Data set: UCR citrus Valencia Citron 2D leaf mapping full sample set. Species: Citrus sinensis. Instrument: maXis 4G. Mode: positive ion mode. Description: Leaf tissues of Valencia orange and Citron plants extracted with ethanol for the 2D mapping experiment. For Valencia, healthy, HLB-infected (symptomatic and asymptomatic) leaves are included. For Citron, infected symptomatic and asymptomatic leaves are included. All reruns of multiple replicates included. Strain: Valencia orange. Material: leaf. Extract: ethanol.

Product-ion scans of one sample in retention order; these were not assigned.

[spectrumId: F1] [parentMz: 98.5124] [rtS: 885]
M/Z | Intensity
:--- | :---
77.9990 | 16
82.9958 | 8
86.0067 | 11
87.0046 | 100
88.0034 | 4
89.9621 | 4
95.0096 | 4
96.0083 | 22
96.9929 | 4
97.0083 | 13

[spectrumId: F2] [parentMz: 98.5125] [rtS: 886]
M/Z | Intensity
:--- | :---
77.0021 | 7
86.0071 | 12
86.0248 | 5
87.0039 | 100
88.0070 | 14
88.0243 | 23
94.0104 | 5
95.0121 | 12
96.0098 | 54
97.0123 | 12

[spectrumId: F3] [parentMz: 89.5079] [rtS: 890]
M/Z | Intensity
:--- | :---
76.0183 | 1
77.9993 | 22
81.9956 | 2
82.9973 | 4
86.0089 | 7
87.0046 | 100

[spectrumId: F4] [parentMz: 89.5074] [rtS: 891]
M/Z | Intensity
:--- | :---
77.0006 | 2
77.9998 | 12
79.0190 | 1
82.9955 | 1
85.0210 | 1
86.0076 | 8
87.0045 | 100

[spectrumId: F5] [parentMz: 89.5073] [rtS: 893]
M/Z | Intensity
:--- | :---
77.0028 | 4
77.9988 | 19
82.9972 | 5
86.0063 | 13
87.0047 | 100
87.0620 | 1
87.1094 | 2

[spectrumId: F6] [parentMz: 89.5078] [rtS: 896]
M/Z | Intensity
:--- | :---
77.0017 | 4
77.9994 | 18
82.9949 | 2
85.0230 | 1
86.0069 | 7
87.0048 | 100
87.0471 | 2

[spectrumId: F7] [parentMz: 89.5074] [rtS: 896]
M/Z | Intensity
:--- | :---
78.0002 | 15
79.0162 | 1
82.9955 | 4
86.0056 | 10
86.9738 | 1
87.0045 | 100
88.0037 | 5

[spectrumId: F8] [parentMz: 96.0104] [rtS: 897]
M/Z | Intensity
:--- | :---
77.9994 | 38
79.0018 | 7
82.9987 | 9
87.0052 | 100
88.0033 | 2
89.0023 | 4
90.9496 | 1
96.0113 | 13

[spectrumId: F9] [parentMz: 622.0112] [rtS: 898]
M/Z | Intensity
:--- | :---
188.8824 | 64
213.0598 | 59
269.9392 | 82
275.7914 | 64
371.9584 | 100
423.6896 | 51
455.9938 | 72
475.9909 | 85
557.6354 | 82
559.1904 | 85

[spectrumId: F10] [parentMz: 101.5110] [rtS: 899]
M/Z | Intensity
:--- | :---
77.9992 | 23
78.9981 | 9
87.0051 | 100
88.0048 | 28
89.9409 | 23
90.9496 | 24
96.0114 | 19
97.0125 | 16
98.0076 | 21
99.9483 | 46

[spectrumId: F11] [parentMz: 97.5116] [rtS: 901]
M/Z | Intensity
:--- | :---
77.9993 | 16
82.9992 | 7
86.0095 | 11
87.0047 | 100
88.0053 | 7
96.0099 | 7
